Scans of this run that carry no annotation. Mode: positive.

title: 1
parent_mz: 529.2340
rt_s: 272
mass_to_charge: [224.106, 225.110, 182.100, 527.300, 183.090, 240.136, 196.113, 142.937, 256.124, 526.279, 249.053, 375.261, 447.215, 176.116, 371.178, 109.099, 121.026, 145.065, 250.161, 149.010, 191.103, 270.170, 386.190, 197.122, 243.105, 176.067, 262.146, 234.108]
int: [100, 52, 29, 21, 15, 15, 13, 12, 11, 9, 8, 8, 8, 8, 8, 7, 7, 7, 7, 7, 7, 7, 7, 7, 7, 7, 7, 6]

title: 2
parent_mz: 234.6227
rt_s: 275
mass_to_charge: [182.097, 183.103, 196.111, 197.117, 146.059, 172.037, 91.051, 144.041, 99.062, 199.100, 181.088, 134.082, 196.088, 129.054, 145.052, 170.081, 195.104, 154.080, 109.066, 173.118, 184.102, 151.028, 130.064, 173.082, 162.108, 180.088, 179.072, 166.076]
int: [100, 71, 44, 36, 19, 15, 12, 11, 10, 9, 9, 7, 7, 7, 7, 7, 6, 6, 6, 6, 6, 6, 6, 5, 5, 5, 5, 5]

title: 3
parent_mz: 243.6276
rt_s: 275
mass_to_charge: [182.096, 196.112, 197.118, 183.102, 172.039, 144.043, 91.047, 116.049, 181.087, 184.106, 198.121, 199.098, 180.081, 165.067, 99.063, 166.074, 177.087, 173.043, 169.088, 163.060, 154.073, 200.106, 158.061, 195.102, 117.055, 162.053, 168.081, 145.050]
int: [100, 88, 59, 52, 22, 12, 11, 11, 10, 10, 9, 7, 6, 5, 5, 4, 4, 4, 4, 4, 3, 3, 3, 3, 3, 3, 3, 2]

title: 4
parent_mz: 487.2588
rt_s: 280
mass_to_charge: [196.112, 197.117, 198.120, 183.103, 224.109, 182.094, 159.115, 178.087, 163.107, 175.150, 427.236, 133.104, 187.148, 155.087, 147.115, 173.128, 450.300, 181.093, 373.171, 315.197, 468.277, 200.085, 326.139, 157.104, 267.174, 409.177, 171.114, 175.043]
int: [100, 54, 11, 6, 6, 4, 3, 3, 3, 3, 3, 3, 3, 3, 2, 2, 2, 2, 2, 2, 2, 2, 2, 2, 2, 2, 2, 2]

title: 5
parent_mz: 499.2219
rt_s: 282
mass_to_charge: [211.134, 210.127, 197.118, 196.111, 210.091, 212.137, 211.094, 198.120, 182.096, 481.240, 484.241, 387.213, 485.245, 183.102, 482.258, 195.107, 183.078]
int: [100, 90, 33, 29, 26, 17, 10, 4, 2, 2, 2, 1, 1, 1, 1, 1, 1]

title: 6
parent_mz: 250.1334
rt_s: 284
mass_to_charge: [196.112, 197.118, 210.129, 198.121, 183.104, 163.063, 146.062, 164.070, 212.147, 211.133, 181.086, 167.086, 182.098, 170.093, 198.099, 195.102, 184.108, 106.069, 160.077, 79.055, 145.100, 156.085, 169.095, 143.075, 175.030, 81.034, 133.113, 178.097]
int: [100, 52, 11, 8, 6, 4, 4, 4, 3, 3, 3, 3, 3, 3, 3, 2, 2, 2, 2, 2, 2, 2, 2, 2, 2, 2, 2, 2]

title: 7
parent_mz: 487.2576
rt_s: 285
mass_to_charge: [196.111, 197.117, 198.120]
int: [100, 63, 11]

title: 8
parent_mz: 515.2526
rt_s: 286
mass_to_charge: [224.107, 225.111, 182.096, 183.102, 183.080, 226.115, 211.133, 184.084, 196.114, 197.117, 178.086, 210.125, 513.311, 211.101, 210.092]
int: [100, 38, 38, 14, 9, 5, 4, 4, 3, 3, 3, 2, 1, 1, 1]

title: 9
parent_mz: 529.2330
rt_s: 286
mass_to_charge: [224.107, 225.113, 182.095, 240.101, 241.106, 183.099, 226.116, 196.113, 210.090, 197.117, 527.301, 184.081, 456.303, 240.139, 242.116, 195.102, 178.085, 451.252, 199.098, 241.140, 283.111, 411.208, 270.110, 497.087, 198.089, 93.069, 211.096, 367.120]
int: [100, 47, 29, 18, 13, 11, 7, 7, 5, 5, 4, 3, 2, 2, 2, 2, 1, 1, 1, 1, 1, 1, 1, 1, 1, 1, 1, 1]

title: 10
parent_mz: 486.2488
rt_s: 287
mass_to_charge: [196.112, 197.118, 198.121, 182.095, 181.088]
int: [100, 91, 11, 2, 1]

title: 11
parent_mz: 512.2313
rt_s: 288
mass_to_charge: [224.107, 225.113, 182.096, 183.103, 226.118, 183.077, 465.254, 150.092, 210.126, 439.292, 447.245, 184.101, 211.131, 457.300, 483.269, 345.265, 466.257, 413.275, 440.299, 458.314, 344.262, 176.071, 226.094, 227.115, 509.326, 509.280, 510.292, 175.117]
int: [100, 82, 23, 22, 12, 7, 7, 6, 5, 5, 4, 4, 4, 3, 3, 3, 3, 2, 2, 2, 2, 2, 2, 2, 2, 2, 2, 2]

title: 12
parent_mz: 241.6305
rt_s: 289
mass_to_charge: [196.113, 197.118, 98.056, 210.126, 172.045, 106.067, 198.121, 105.072, 177.086, 183.101, 211.131, 91.049, 172.076, 90.904, 194.103, 79.054, 163.072, 165.053, 214.120, 119.071, 153.075, 203.059, 149.092, 168.120, 115.054, 215.063, 119.051, 195.035]
int: [100, 74, 42, 19, 12, 12, 10, 10, 10, 9, 9, 6, 6, 6, 6, 6, 6, 5, 5, 5, 5, 5, 5, 5, 4, 4, 4, 4]

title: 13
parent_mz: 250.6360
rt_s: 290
mass_to_charge: [196.112, 197.118, 98.055, 210.128, 211.134, 198.123, 106.070, 172.039, 166.076, 163.062, 213.114, 183.103, 144.044, 212.138, 181.084, 195.103, 165.070, 162.056, 146.060, 214.121, 147.043, 194.098, 182.096, 209.116, 99.060, 116.051, 167.083, 200.071]
int: [100, 60, 41, 23, 16, 11, 9, 9, 6, 5, 4, 4, 4, 4, 4, 3, 3, 3, 3, 3, 2, 2, 2, 2, 2, 2, 2, 2]

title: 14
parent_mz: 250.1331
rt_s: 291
mass_to_charge: [196.112, 197.117, 198.119, 182.093, 211.131, 98.054, 212.140, 106.068, 166.075, 184.096, 181.083, 183.102, 210.129, 214.116, 144.045, 163.068, 213.115, 172.039, 146.059, 186.056, 190.148, 164.069, 199.122, 109.053, 150.085, 127.056, 188.108, 156.047]
int: [100, 83, 21, 16, 15, 14, 13, 11, 11, 10, 9, 8, 8, 7, 7, 7, 7, 6, 6, 5, 5, 5, 5, 5, 5, 4, 4, 4]

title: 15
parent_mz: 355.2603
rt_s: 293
mass_to_charge: [235.148, 209.132, 145.102, 157.100, 143.085, 297.184, 183.117, 196.125, 225.163, 253.160, 271.170, 169.102, 227.145, 185.132, 171.114, 199.148, 210.137, 211.147, 170.109, 197.132, 245.153, 195.115, 261.164, 335.236, 353.246, 311.200, 285.182, 144.088]
int: [100, 82, 81, 78, 69, 68, 64, 62, 58, 58, 48, 48, 44, 42, 39, 35, 35, 33, 32, 30, 29, 28, 26, 25, 24, 23, 22, 21]

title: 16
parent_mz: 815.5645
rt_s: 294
mass_to_charge: [353.247, 389.268, 371.258, 354.249, 407.278, 355.261, 390.271, 373.270, 335.235, 372.262, 408.280, 307.247, 271.170, 129.102, 336.235, 243.137, 356.263, 245.153, 409.159, 369.238, 391.284, 253.161, 297.185, 317.225, 451.253, 131.082, 159.087, 272.174]
int: [100, 53, 38, 29, 23, 21, 20, 17, 16, 12, 8, 7, 6, 6, 6, 5, 5, 5, 4, 4, 3, 3, 3, 3, 3, 3, 3, 3]

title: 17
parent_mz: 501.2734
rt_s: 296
mass_to_charge: [196.112, 210.128, 501.274, 211.133, 210.090, 197.118, 211.097, 212.137, 486.253, 182.096, 198.124, 178.086, 183.081, 498.257, 212.102, 487.256, 359.178, 187.150, 484.239, 499.255, 133.097, 173.132, 161.132, 183.119, 189.161, 205.155, 145.100]
int: [100, 94, 72, 38, 33, 31, 14, 10, 5, 4, 3, 3, 3, 2, 2, 2, 2, 2, 2, 1, 1, 1, 1, 1, 1, 1, 1]

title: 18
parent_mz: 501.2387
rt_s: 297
mass_to_charge: [211.097, 210.091, 212.100, 211.134, 210.127, 182.096, 183.101, 196.113, 183.081, 197.117, 184.089, 175.147, 212.139, 229.157, 421.313, 173.132, 213.105, 159.117, 185.131, 467.317, 145.101, 133.103, 199.148, 189.126, 157.100, 105.071, 171.112, 188.152]
int: [100, 86, 20, 17, 14, 12, 12, 10, 6, 5, 5, 3, 3, 2, 2, 2, 2, 2, 2, 1, 1, 1, 1, 1, 1, 1, 1, 1]

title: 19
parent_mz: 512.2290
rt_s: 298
mass_to_charge: [224.107, 225.113, 183.080, 184.086, 226.117, 182.095, 465.254, 447.243, 196.112, 429.232, 210.092, 197.114, 466.257, 185.091, 448.246, 210.127]
int: [100, 76, 18, 15, 7, 7, 3, 3, 2, 2, 2, 2, 1, 1, 1, 1]

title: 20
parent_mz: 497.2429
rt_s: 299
mass_to_charge: [210.128, 211.134, 210.092, 196.112, 211.097, 197.117, 212.138, 497.240, 182.095, 183.104, 183.080, 184.086, 198.122, 256.137, 482.218, 212.100, 464.204]
int: [100, 79, 38, 31, 21, 17, 9, 4, 4, 3, 2, 2, 2, 1, 1, 1, 1]

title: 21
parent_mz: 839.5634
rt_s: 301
mass_to_charge: [431.276, 432.278, 129.102, 353.233, 449.284, 227.104, 225.109, 110.069, 173.124, 141.101, 185.093, 287.130, 229.119, 245.127, 230.149, 104.053, 740.688, 553.243, 685.861, 198.126, 377.231, 211.137, 355.182, 181.097, 185.164, 434.250, 284.194, 433.293]
int: [100, 33, 10, 7, 7, 6, 6, 5, 5, 5, 5, 5, 4, 4, 4, 4, 4, 4, 4, 4, 4, 4, 4, 4, 4, 4, 3, 3]

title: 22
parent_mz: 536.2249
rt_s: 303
mass_to_charge: [262.054, 263.059, 182.096, 183.104, 536.224, 533.373, 131.087, 534.344, 262.094, 444.264, 184.106, 264.069, 211.131, 465.259, 161.131, 387.205, 247.171, 163.091, 196.112, 178.083, 517.328, 221.066, 249.064, 243.133, 336.219, 151.006, 409.218, 133.032]
int: [100, 58, 46, 21, 17, 8, 8, 7, 6, 6, 6, 6, 6, 5, 5, 5, 5, 5, 5, 5, 5, 5, 4, 4, 4, 4, 4, 4]

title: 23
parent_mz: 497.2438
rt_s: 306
mass_to_charge: [196.112, 210.127, 211.133, 197.117, 212.140, 355.267, 199.150, 187.110, 481.254, 263.128, 312.130, 262.024, 93.073, 479.245, 109.075, 215.203, 255.140, 369.194, 481.289, 495.299, 126.086, 298.092, 183.090, 188.069, 191.910, 281.105, 158.058, 353.259]
int: [100, 81, 59, 49, 6, 5, 4, 4, 4, 4, 4, 4, 4, 4, 3, 3, 3, 3, 3, 3, 3, 3, 3, 3, 3, 3, 3, 3]

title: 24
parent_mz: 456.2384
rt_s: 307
mass_to_charge: [183.102, 182.096, 184.104, 196.113, 185.106, 133.102, 187.145, 437.297, 180.081, 215.174, 181.093, 159.068, 242.123, 374.169, 336.190, 224.099, 95.069, 216.195, 353.197, 442.115, 149.123, 149.080, 128.051, 281.137, 349.193, 368.225, 437.106, 188.154]
int: [100, 97, 16, 3, 3, 2, 2, 2, 2, 2, 2, 1, 1, 1, 1, 1, 1, 1, 1, 1, 1, 1, 1, 1, 1, 1, 1, 1]

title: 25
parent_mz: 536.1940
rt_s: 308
mass_to_charge: [183.102, 182.096, 263.058, 262.052, 184.104, 264.062, 175.145, 211.101, 236.144, 196.109, 159.068, 520.372, 180.076, 342.143, 255.140, 262.989, 333.268, 397.156, 372.898, 176.066, 183.060, 265.069, 167.068, 255.034, 511.284, 202.057, 181.097, 223.145]
int: [100, 81, 34, 32, 17, 6, 2, 2, 2, 2, 2, 2, 2, 2, 2, 1, 1, 1, 1, 1, 1, 1, 1, 1, 1, 1, 1, 1]

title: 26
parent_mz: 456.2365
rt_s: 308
mass_to_charge: [183.102, 182.096, 184.105, 181.086, 258.077, 179.108, 105.065, 149.095, 166.080, 159.116, 135.114, 178.084, 274.013, 249.167, 187.144, 143.086, 140.138, 161.083, 151.109, 175.151, 215.138, 411.323, 140.065, 409.303, 272.179, 175.102, 183.156, 141.033]
int: [100, 94, 13, 2, 2, 2, 2, 2, 2, 2, 1, 1, 1, 1, 1, 1, 1, 1, 1, 1, 1, 1, 1, 1, 1, 1, 1, 1]

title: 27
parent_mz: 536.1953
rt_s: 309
mass_to_charge: [182.097, 183.101, 263.057, 262.054, 463.236, 184.105, 446.227, 167.029, 197.124, 534.391, 284.124, 481.246, 362.197, 393.230, 445.226, 210.128, 264.068, 434.528, 526.288, 429.004, 519.260, 129.091, 360.887, 375.130, 184.160, 394.272, 216.144, 300.672]
int: [100, 84, 39, 29, 15, 13, 5, 3, 3, 3, 3, 3, 3, 3, 3, 3, 2, 2, 2, 2, 2, 2, 2, 2, 2, 2, 2, 2]

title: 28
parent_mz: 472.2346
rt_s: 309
mass_to_charge: [199.097, 198.092, 274.143, 164.071, 200.099, 146.061, 183.101, 182.096, 171.105, 256.132, 275.150, 159.068, 195.111, 173.135, 133.097, 170.099, 191.178, 455.304, 159.118, 196.106, 131.089, 177.085, 463.242, 445.226, 197.119, 259.168, 137.040, 238.175]
int: [100, 84, 34, 20, 14, 14, 14, 12, 8, 7, 6, 6, 5, 5, 5, 5, 5, 4, 4, 4, 4, 4, 4, 4, 4, 4, 4, 4]

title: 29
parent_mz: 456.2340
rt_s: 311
mass_to_charge: [183.103, 182.095, 184.105, 123.027, 147.116, 207.117, 187.147, 241.198, 109.069, 130.078, 287.201, 369.123, 311.203, 360.087, 86.092, 151.051, 178.094, 284.985, 331.140, 177.073, 250.172, 273.129, 185.096, 125.095, 219.081, 138.044, 139.039, 188.148]
int: [100, 89, 15, 7, 7, 6, 5, 5, 4, 4, 4, 4, 4, 4, 4, 4, 4, 4, 4, 4, 4, 4, 4, 3, 3, 3, 3, 3]

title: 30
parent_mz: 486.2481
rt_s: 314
mass_to_charge: [196.111, 197.118, 198.122, 187.148, 159.116, 161.134, 109.100, 173.135, 145.098, 149.095, 133.099, 175.147, 176.069, 182.092, 199.123, 183.103, 177.077, 119.084, 189.164, 423.284, 201.163, 213.161, 259.172, 219.136, 217.157, 185.131, 224.108, 163.114]
int: [100, 93, 16, 9, 6, 5, 5, 5, 4, 4, 4, 4, 4, 4, 3, 3, 3, 3, 3, 3, 3, 3, 3, 3, 3, 2, 2, 2]

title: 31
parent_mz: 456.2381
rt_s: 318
mass_to_charge: [183.102, 182.096, 184.105, 181.086, 180.082, 165.070]
int: [100, 87, 14, 2, 1, 1]

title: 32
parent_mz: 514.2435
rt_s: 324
mass_to_charge: [224.107, 225.112, 210.128, 182.096, 183.101, 226.117, 211.133, 184.086, 497.275, 496.274, 257.141, 256.132, 197.117, 212.107, 212.136, 176.069, 285.137, 284.124]
int: [100, 95, 35, 34, 29, 14, 12, 9, 5, 4, 3, 3, 2, 2, 2, 2, 1, 1]

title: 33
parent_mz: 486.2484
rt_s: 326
mass_to_charge: [212.106, 213.112, 146.060, 274.143, 214.116, 197.083, 198.089, 164.070, 256.132, 184.113, 185.117, 275.146, 169.089, 238.119, 147.063, 83.086, 486.248, 230.154, 170.095]
int: [100, 94, 16, 15, 13, 10, 9, 4, 4, 4, 3, 2, 2, 2, 2, 2, 2, 1, 1]

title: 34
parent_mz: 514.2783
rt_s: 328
mass_to_charge: [210.127, 211.133, 196.111, 197.117, 212.137, 225.112, 224.106, 514.278, 182.100, 198.119, 511.333, 212.172, 183.101, 511.296, 417.310, 213.133, 245.123, 256.197, 154.127, 163.059, 97.100, 121.038, 149.011, 205.124, 140.986, 249.173, 247.128, 211.194]
int: [100, 70, 22, 10, 9, 8, 7, 5, 4, 4, 3, 3, 3, 3, 2, 2, 2, 2, 2, 2, 2, 2, 2, 2, 2, 2, 2, 2]

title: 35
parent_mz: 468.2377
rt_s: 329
mass_to_charge: [197.118, 196.112, 198.121, 182.096, 183.101, 109.064, 181.086, 468.235]
int: [100, 100, 14, 9, 6, 4, 3, 2]

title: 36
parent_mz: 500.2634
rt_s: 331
mass_to_charge: [196.112, 211.134, 197.118, 210.128, 500.262, 212.139, 374.194, 373.188, 198.124, 387.170, 128.068, 375.198, 497.319, 147.116, 177.080, 402.189, 173.130, 356.182, 401.185, 213.138, 437.303, 159.117, 227.181, 182.095, 225.099, 498.322, 384.184, 213.161]
int: [100, 73, 63, 60, 54, 23, 18, 14, 13, 8, 4, 4, 4, 4, 4, 4, 4, 4, 4, 4, 3, 3, 3, 3, 3, 3, 3, 3]

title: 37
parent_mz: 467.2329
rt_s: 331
mass_to_charge: [196.112, 197.117, 198.123, 182.095, 183.103, 201.162, 131.087, 467.237, 413.239, 181.086, 107.094, 109.100, 449.263, 351.177, 216.021, 206.126, 148.125, 288.126, 293.982, 146.024, 193.156, 355.156, 230.114, 110.065, 163.148, 167.026, 277.053, 175.112]
int: [100, 83, 17, 15, 5, 3, 3, 3, 3, 3, 2, 2, 2, 2, 2, 2, 2, 2, 2, 2, 2, 2, 2, 2, 2, 2, 2, 2]

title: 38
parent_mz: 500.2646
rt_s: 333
mass_to_charge: [211.133, 210.128, 197.118, 196.113, 500.264, 227.097, 374.197, 212.140, 373.191, 226.085, 231.139, 159.113, 198.130, 201.135, 386.159, 175.148, 187.147, 387.177, 130.060, 182.091, 183.097, 199.086, 201.160, 173.130, 483.312, 368.262, 419.288, 189.170]
int: [100, 89, 68, 64, 54, 25, 25, 13, 10, 10, 10, 10, 9, 9, 8, 8, 8, 8, 7, 7, 7, 7, 6, 6, 6, 6, 6, 6]

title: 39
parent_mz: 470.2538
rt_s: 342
mass_to_charge: [197.118, 196.112, 198.121, 182.096, 183.102, 470.254, 181.088, 184.106]
int: [100, 96, 14, 8, 7, 3, 2, 1]

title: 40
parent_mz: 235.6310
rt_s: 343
mass_to_charge: [182.096, 183.102, 196.112, 197.119, 181.088, 184.106, 198.123, 165.071, 166.077, 163.063, 169.089, 154.080, 180.080, 218.082, 145.054, 199.128, 147.042, 164.071, 130.064, 155.084, 156.044, 174.055, 152.075, 176.070, 129.036, 118.062, 162.057, 185.107]
int: [100, 79, 36, 31, 10, 9, 6, 6, 5, 5, 5, 4, 3, 3, 3, 2, 2, 2, 2, 2, 2, 2, 2, 2, 2, 2, 2, 2]

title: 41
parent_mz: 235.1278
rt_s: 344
mass_to_charge: [182.096, 183.102, 196.112, 197.118, 163.063, 181.086, 184.106, 180.079, 166.075, 146.063, 162.055, 164.068, 198.122, 165.070, 169.086, 156.080, 147.047, 159.066, 154.077, 171.103, 155.083, 117.059, 170.097, 158.058, 118.064, 134.061, 119.072, 130.066]
int: [100, 63, 32, 24, 10, 9, 7, 7, 6, 6, 5, 5, 5, 4, 3, 3, 3, 3, 3, 3, 2, 2, 2, 2, 2, 2, 2, 2]

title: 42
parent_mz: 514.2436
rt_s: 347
mass_to_charge: [274.144, 240.103, 241.109, 198.090, 164.070, 199.097, 275.147, 148.077, 224.106, 146.061, 225.114, 256.135, 242.108, 276.152, 147.065, 178.087, 83.085, 210.131, 183.108, 211.132, 160.077, 182.095, 200.101, 196.112, 277.157, 159.070, 386.159, 184.086]
int: [100, 44, 41, 38, 29, 28, 24, 13, 10, 9, 8, 7, 7, 7, 4, 4, 3, 3, 3, 3, 3, 3, 3, 2, 2, 2, 2, 2]

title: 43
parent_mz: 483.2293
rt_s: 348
mass_to_charge: [196.112, 197.116, 211.133, 210.091, 211.095, 210.128, 481.251, 212.137, 277.176, 212.100, 198.121, 182.098, 183.099, 183.080, 276.177, 467.228, 195.100, 358.159, 225.112, 275.140, 480.334, 464.244, 109.063, 331.124, 468.226, 137.125, 151.076, 254.116]
int: [100, 89, 85, 69, 47, 42, 35, 24, 9, 9, 8, 7, 6, 5, 4, 4, 3, 3, 3, 3, 3, 3, 3, 3, 3, 3, 3, 3]

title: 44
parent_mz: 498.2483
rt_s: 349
mass_to_charge: [225.112, 224.107, 182.096, 183.102, 226.116, 183.082, 184.086, 227.113]
int: [100, 96, 41, 33, 13, 12, 8, 1]

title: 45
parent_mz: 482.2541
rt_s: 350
mass_to_charge: [196.111, 211.133, 210.128, 197.118, 482.252, 212.138, 198.123, 276.173, 467.229, 466.229, 210.091, 254.115, 194.097, 357.156, 358.166, 277.189, 468.235, 369.191, 109.063, 278.188, 304.170, 464.248, 247.084, 213.078, 235.130, 439.350, 107.083, 181.088]
int: [100, 95, 92, 88, 66, 16, 12, 6, 5, 5, 3, 3, 3, 3, 2, 2, 2, 2, 2, 2, 1, 1, 1, 1, 1, 1, 1, 1]

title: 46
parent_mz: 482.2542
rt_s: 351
mass_to_charge: [196.113, 197.118, 210.129, 211.132, 482.252, 466.225, 212.136, 198.121, 210.092, 467.235, 187.146, 198.090, 209.118, 278.184, 357.186, 279.081, 197.165, 175.110, 325.039, 465.239, 342.106, 253.197, 294.277, 159.074, 95.087, 158.078, 374.300, 185.096]
int: [100, 54, 43, 42, 30, 10, 6, 6, 5, 3, 3, 3, 3, 3, 2, 2, 2, 2, 2, 2, 2, 2, 2, 2, 2, 2, 2, 2]

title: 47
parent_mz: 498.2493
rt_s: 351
mass_to_charge: [224.105, 225.113, 182.097, 226.116, 183.104, 197.118, 496.320, 169.094, 148.074, 353.209, 386.026, 495.307, 245.963, 411.292, 496.412, 125.020, 148.048, 163.154, 177.126, 340.203, 392.922, 184.087, 295.253, 147.116, 337.193, 210.130, 212.143, 409.011]
int: [100, 60, 18, 17, 17, 13, 13, 10, 8, 8, 8, 8, 7, 7, 7, 7, 6, 6, 6, 6, 6, 6, 6, 6, 6, 6, 6, 5]

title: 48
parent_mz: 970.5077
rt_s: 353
mass_to_charge: [187.108, 485.230, 414.192, 129.105, 298.140, 188.109, 136.074, 159.087, 158.089, 229.116, 120.077, 615.276, 138.060, 617.292, 183.102, 392.192, 942.815, 344.166, 250.161, 373.170, 189.116, 743.431, 209.098, 329.147, 845.924, 913.204, 561.306, 702.336]
int: [100, 23, 17, 16, 14, 14, 14, 13, 12, 12, 12, 11, 9, 9, 9, 9, 8, 8, 8, 8, 8, 7, 7, 7, 7, 7, 7, 7]

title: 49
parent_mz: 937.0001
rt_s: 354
mass_to_charge: [187.107, 485.236, 209.092, 188.111, 414.197, 298.138, 129.102, 316.146, 228.133, 372.152, 86.097, 692.361, 300.163, 181.095, 201.087, 821.406, 440.217, 415.198, 258.110, 632.308, 397.164, 587.272, 102.055, 486.237, 158.092, 343.159, 468.207, 187.067]
int: [100, 15, 12, 9, 7, 7, 6, 6, 6, 6, 5, 5, 4, 4, 4, 3, 3, 3, 3, 3, 3, 3, 3, 3, 3, 3, 3, 3]

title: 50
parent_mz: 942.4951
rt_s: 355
mass_to_charge: [187.108, 120.080, 212.103, 405.185, 240.100, 209.091, 200.104, 616.299, 185.128, 258.126, 129.104, 137.076, 615.286, 187.069, 213.090, 443.230, 414.198, 159.088, 317.133, 752.528, 229.117, 302.149, 501.243, 700.332, 102.053, 187.138, 233.161, 346.176]
int: [100, 24, 17, 15, 13, 12, 12, 11, 11, 11, 11, 11, 10, 10, 10, 10, 10, 10, 10, 9, 9, 9, 9, 9, 9, 9, 9, 9]

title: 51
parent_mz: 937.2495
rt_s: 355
mass_to_charge: [187.108, 298.138, 209.093, 485.235, 129.103, 414.194, 120.081, 316.146, 300.154, 258.109, 228.134, 86.095, 159.093, 210.094, 213.084, 440.209, 136.075, 467.237, 313.185, 632.310, 442.207, 187.069, 486.246, 585.285, 159.075, 372.143, 186.088, 324.232]
int: [100, 22, 21, 19, 17, 15, 12, 12, 12, 11, 10, 10, 9, 9, 8, 7, 7, 7, 6, 6, 6, 6, 6, 6, 6, 6, 5, 5]

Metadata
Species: Mus musculus
MS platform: impact
Health: healthy
Extract: methanol-water (1:1)
Method: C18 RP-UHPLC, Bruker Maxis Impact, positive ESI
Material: caecum tissue
Study: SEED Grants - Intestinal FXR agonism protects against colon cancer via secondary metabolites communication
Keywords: SEED Grants, Mouse, GNPS, Metabolomics
